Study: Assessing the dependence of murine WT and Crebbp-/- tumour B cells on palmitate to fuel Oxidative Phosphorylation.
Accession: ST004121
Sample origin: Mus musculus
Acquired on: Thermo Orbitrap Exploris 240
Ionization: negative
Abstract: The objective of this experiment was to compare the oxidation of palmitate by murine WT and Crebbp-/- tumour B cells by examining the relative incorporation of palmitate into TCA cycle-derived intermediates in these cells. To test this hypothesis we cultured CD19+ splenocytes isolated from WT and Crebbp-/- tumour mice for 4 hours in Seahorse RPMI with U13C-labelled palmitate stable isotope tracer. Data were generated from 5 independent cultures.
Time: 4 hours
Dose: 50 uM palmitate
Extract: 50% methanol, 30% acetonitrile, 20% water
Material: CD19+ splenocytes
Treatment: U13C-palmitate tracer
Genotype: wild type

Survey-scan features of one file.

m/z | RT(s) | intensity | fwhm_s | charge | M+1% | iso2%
140.976 | 399 | 3.5e5 | 19 | - | - | -
195.976 | 399 | 3.4e5 | 19 | - | - | -
195.811 | 399 | 2.6e5 | 4 | - | - | -
183.082 | 399 | 2.4e5 | 15 | - | - | -
193.979 | 399 | 2.3e5 | 19 | - | - | -
119.035 | 399 | 2.2e5 | 18 | - | - | -
87.973 | 399 | 1.7e5 | 19 | - | - | -
197.973 | 399 | 1.6e5 | 19 | - | - | -
105.019 | 399 | 1.4e5 | 14 | - | - | -
213.077 | 399 | 1.4e5 | 17 | - | - | -
136.892 | 399 | 1.3e5 | 12 | - | - | -
836.675 | 399 | 1.2e5 | 10 | - | - | -
144.970 | 399 | 1.1e5 | 19 | - | - | -
694.667 | 399 | 1.1e5 | 14 | - | - | -
165.021 | 399 | 1.0e5 | 18 | - | - | -
118.993 | 399 | 9.2e4 | 12 | - | - | -
803.336 | 399 | 7.9e4 | 10 | - | - | -
248.979 | 399 | 7.8e4 | 15 | - | - | -
301.983 | 399 | 7.7e4 | 15 | - | - | -
123.949 | 399 | 7.4e4 | 17 | - | - | -
462.989 | 399 | 7.1e4 | 14 | - | - | -
354.986 | 399 | 5.6e4 | 17 | - | - | -
303.980 | 399 | 5.5e4 | 17 | - | - | -
642.329 | 399 | 5.2e4 | 13 | - | - | -
250.976 | 399 | 4.9e4 | 14 | - | - | -
516.658 | 399 | 4.5e4 | 8 | 3 | 67 | -
92.035 | 399 | 4.4e4 | 52 | - | - | -
840.669 | 399 | 3.8e4 | 16 | - | - | -
765.337 | 399 | 3.8e4 | 9 | - | - | -
190.016 | 399 | 3.7e4 | 61 | - | - | -
768.002 | 399 | 3.4e4 | 9 | - | - | -
112.999 | 399 | 3.5e5 | 15 | - | - | -
133.052 | 399 | 2.6e5 | 12 | - | - | -
131.035 | 399 | 2.3e5 | 16 | - | - | -
162.982 | 399 | 2.2e5 | 16 | - | - | -
129.056 | 399 | 1.8e5 | 59 | - | - | -
72.993 | 399 | 1.2e5 | 20 | - | - | -
74.940 | 399 | 8.0e4 | 11 | - | - | -
216.965 | 399 | 7.9e4 | 21 | - | - | -
253.942 | 399 | 7.6e4 | 27 | - | - | -
125.946 | 399 | 6.4e4 | 19 | - | - | -
802.005 | 399 | 6.0e4 | 11 | - | - | -
100.971 | 399 | 5.7e4 | 19 | - | - | -
197.022 | 399 | 5.2e4 | 13 | - | - | -
199.970 | 399 | 4.1e4 | 18 | - | - | -
197.093 | 399 | 3.9e4 | 10 | - | - | -
88.004 | 400 | 6.6e5 | 18 | 1 | 4 | 7
144.870 | 400 | 5.7e4 | 24 | - | - | -
198.077 | 400 | 4.1e4 | 29 | - | - | -
112.015 | 400 | 3.9e4 | 46 | - | - | -
164.039 | 400 | 3.9e4 | 5 | - | - | -
144.067 | 400 | 3.7e4 | 39 | - | - | -
137.024 | 400 | 3.7e4 | 27 | - | - | -
115.040 | 401 | 2.4e5 | 56 | - | - | -
378.134 | 401 | 1.9e5 | 7 | - | - | -
406.902 | 401 | 1.9e5 | 5 | - | - | -
174.947 | 401 | 1.4e5 | 5 | - | - | -
440.872 | 401 | 1.2e5 | 5 | - | - | -
128.892 | 401 | 7.7e4 | 24 | - | - | -
90.019 | 401 | 5.8e4 | 25 | - | - | -
132.030 | 401 | 4.6e4 | 20 | - | - | -
297.153 | 401 | 3.4e4 | 75 | - | - | -
304.016 | 402 | 6.5e5 | 7 | 1 | 8 | 75
329.923 | 402 | 6.2e5 | 6 | - | - | -
311.912 | 402 | 5.2e5 | 6 | - | - | -
157.037 | 402 | 4.1e5 | 5 | - | - | -
336.898 | 402 | 3.9e5 | 6 | 1 | 22 | 12
135.030 | 402 | 3.4e5 | 12 | - | - | -
363.971 | 402 | 2.8e5 | 6 | - | - | -
361.974 | 402 | 2.4e5 | 6 | - | - | -
390.886 | 402 | 1.7e5 | 5 | 1 | 38 | 51
233.924 | 402 | 1.2e5 | 10 | - | - | -
188.093 | 402 | 1.1e5 | 8 | - | - | -
573.062 | 402 | 1.1e5 | 7 | - | - | -
308.010 | 402 | 1.0e5 | 6 | - | - | -
421.930 | 402 | 1.0e5 | 6 | - | - | -
335.902 | 402 | 9.2e4 | 6 | - | - | -
334.913 | 402 | 8.5e4 | 6 | - | - | -
419.933 | 402 | 8.1e4 | 4 | - | - | -
365.968 | 402 | 7.3e4 | 7 | - | - | -
193.013 | 402 | 7.2e4 | 5 | - | - | -
244.023 | 402 | 7.2e4 | 7 | - | - | -
316.902 | 402 | 7.0e4 | 5 | - | - | -
519.097 | 402 | 6.1e4 | 6 | - | - | -
167.021 | 402 | 6.0e4 | 6 | - | - | -
726.192 | 402 | 5.8e4 | 7 | - | - | -
357.954 | 402 | 5.4e4 | 4 | - | - | -
577.056 | 402 | 5.4e4 | 6 | - | - | -
204.051 | 402 | 5.2e4 | 7 | - | - | -
150.887 | 402 | 4.9e4 | 5 | - | - | -
260.918 | 402 | 4.9e4 | 6 | - | - | -
377.948 | 402 | 4.8e4 | 6 | - | - | -
379.945 | 402 | 4.5e4 | 5 | - | - | -
181.029 | 402 | 4.3e4 | 6 | - | - | -
239.004 | 402 | 4.3e4 | 8 | - | - | -
167.071 | 402 | 4.3e4 | 16 | - | - | -
103.040 | 402 | 4.2e4 | 55 | - | - | -
169.087 | 402 | 3.4e4 | 106 | - | - | -
227.165 | 402 | 3.4e4 | 6 | - | - | -
209.934 | 403 | 7.3e5 | 8 | 1 | 18 | 43
232.925 | 403 | 7.1e5 | 9 | - | - | -
457.145 | 403 | 4.0e5 | 9 | 1 | 14 | 50
287.912 | 403 | 3.2e5 | 9 | - | - | -
515.104 | 403 | 2.8e5 | 7 | 1 | 14 | 83
157.051 | 403 | 2.4e5 | 116 | - | - | -
226.012 | 403 | 2.0e5 | 5 | - | - | -
212.928 | 403 | 1.9e5 | 8 | - | - | -
130.957 | 403 | 1.9e5 | 7 | - | - | -
364.889 | 403 | 1.5e5 | 12 | - | - | -
289.909 | 403 | 1.3e5 | 8 | - | - | -
294.993 | 403 | 1.1e5 | 7 | - | - | -
273.101 | 403 | 1.0e5 | 6 | - | - | -
228.009 | 403 | 9.1e4 | 11 | - | - | -
366.886 | 403 | 9.0e4 | 12 | - | - | -
242.103 | 403 | 7.8e4 | 13 | - | - | -
132.954 | 403 | 7.2e4 | 6 | - | - | -
328.169 | 403 | 7.1e4 | 8 | - | - | -
77.015 | 403 | 6.4e4 | 20 | - | - | -
170.046 | 403 | 6.0e4 | 19 | - | - | -
321.987 | 403 | 5.9e4 | 5 | - | - | -
319.990 | 403 | 5.6e4 | 7 | - | - | -
423.927 | 403 | 4.7e4 | 5 | - | - | -
168.067 | 403 | 4.4e4 | 22 | - | - | -
146.046 | 403 | 4.2e4 | 14 | - | - | -
633.018 | 403 | 4.2e4 | 4 | - | - | -
125.024 | 403 | 4.0e4 | 390 | - | - | -
254.103 | 403 | 4.0e4 | 103 | - | - | -
152.872 | 403 | 3.6e4 | 6 | - | - | -
201.113 | 403 | 3.6e4 | 13 | - | - | -
286.010 | 403 | 3.5e4 | 18 | - | - | -
366.016 | 403 | 3.4e4 | 6 | - | - | -
196.098 | 403 | 3.4e4 | 37 | - | - | -
178.051 | 403 | 3.4e4 | 15 | - | - | -
417.180 | 404 | 4.6e5 | 9 | 1 | 26 | 41
99.009 | 404 | 2.4e5 | 43 | - | - | -
268.901 | 404 | 1.6e5 | 8 | - | - | -
187.061 | 404 | 1.4e5 | 98 | - | - | -
575.059 | 404 | 1.4e5 | 7 | - | - | -
111.009 | 404 | 1.1e5 | 43 | - | - | -
238.128 | 404 | 9.9e4 | 42 | - | - | -
293.176 | 404 | 8.7e4 | 28 | - | - | -
284.049 | 404 | 7.9e4 | 8 | - | - | -
173.082 | 404 | 7.4e4 | 33 | - | - | -
386.182 | 404 | 7.2e4 | 10 | - | - | -
187.098 | 404 | 7.2e4 | 20 | - | - | -
270.898 | 404 | 7.1e4 | 9 | - | - | -
728.189 | 404 | 6.5e4 | 7 | - | - | -
244.119 | 404 | 5.9e4 | 41 | - | - | -
164.035 | 404 | 5.6e4 | 22 | - | - | -
152.884 | 404 | 5.6e4 | 5 | - | - | -
240.088 | 404 | 5.0e4 | 14 | - | - | -
422.159 | 404 | 4.9e4 | 7 | - | - | -
140.035 | 404 | 4.3e4 | 143 | - | - | -
127.076 | 404 | 4.3e4 | 106 | - | - | -
542.007 | 404 | 4.2e4 | 6 | - | - | -
213.150 | 404 | 4.1e4 | 100 | - | - | -
388.877 | 404 | 4.1e4 | 5 | - | - | -
186.077 | 404 | 4.0e4 | 17 | - | - | -
172.062 | 404 | 4.0e4 | 98 | - | - | -
144.030 | 404 | 3.9e4 | 23 | - | - | -
241.072 | 404 | 3.7e4 | 155 | - | - | -
326.125 | 404 | 3.7e4 | 21 | - | - | -
191.056 | 404 | 3.6e4 | 7 | - | - | -
134.895 | 405 | 4.2e5 | 13 | - | - | -
147.030 | 405 | 3.9e5 | 19 | 1 | 6 | -
285.045 | 405 | 2.9e5 | 9 | - | - | -
173.009 | 405 | 2.3e5 | 14 | - | - | -
184.062 | 405 | 2.1e5 | 100 | - | - | -
215.056 | 405 | 1.8e5 | 45 | - | - | -
140.072 | 405 | 1.5e5 | 102 | - | - | -
668.233 | 405 | 1.3e5 | 8 | - | - | -
132.868 | 405 | 1.1e5 | 47 | - | - | -
229.072 | 405 | 9.3e4 | 22 | - | - | -
310.130 | 405 | 9.2e4 | 12 | - | - | -
215.092 | 405 | 8.4e4 | 50 | - | - | -
226.108 | 405 | 8.3e4 | 41 | - | - | -
134.865 | 405 | 7.4e4 | 14 | - | - | -
189.077 | 405 | 6.3e4 | 10 | - | - | -
303.002 | 405 | 6.3e4 | 6 | - | - | -
181.062 | 405 | 5.2e4 | 36 | - | - | -
216.088 | 405 | 5.2e4 | 19 | - | - | -
82.954 | 405 | 4.6e4 | 15 | - | - | -
183.066 | 405 | 3.6e4 | 114 | - | - | -
154.087 | 405 | 3.4e4 | 78 | - | - | -
167.837 | 406 | 3.5e5 | 11 | - | - | -
170.833 | 406 | 1.6e5 | 14 | - | - | -
307.067 | 406 | 1.2e5 | 6 | - | - | -
210.983 | 406 | 9.5e4 | 11 | - | - | -
243.087 | 406 | 9.3e4 | 43 | - | - | -
126.905 | 406 | 8.9e4 | 145 | - | - | -
456.131 | 406 | 8.4e4 | 7 | - | - | -
127.040 | 406 | 6.6e4 | 55 | - | - | -
175.061 | 406 | 5.4e4 | 6 | - | - | -
179.035 | 406 | 5.3e4 | 44 | - | - | -
670.229 | 406 | 4.3e4 | 8 | - | - | -
158.046 | 406 | 4.1e4 | 53 | - | - | -
523.996 | 406 | 4.1e4 | 6 | - | - | -
117.056 | 406 | 3.8e4 | 76 | - | - | -
142.999 | 406 | 3.6e4 | 17 | - | - | -
165.058 | 407 | 8.6e4 | 12 | - | - | -
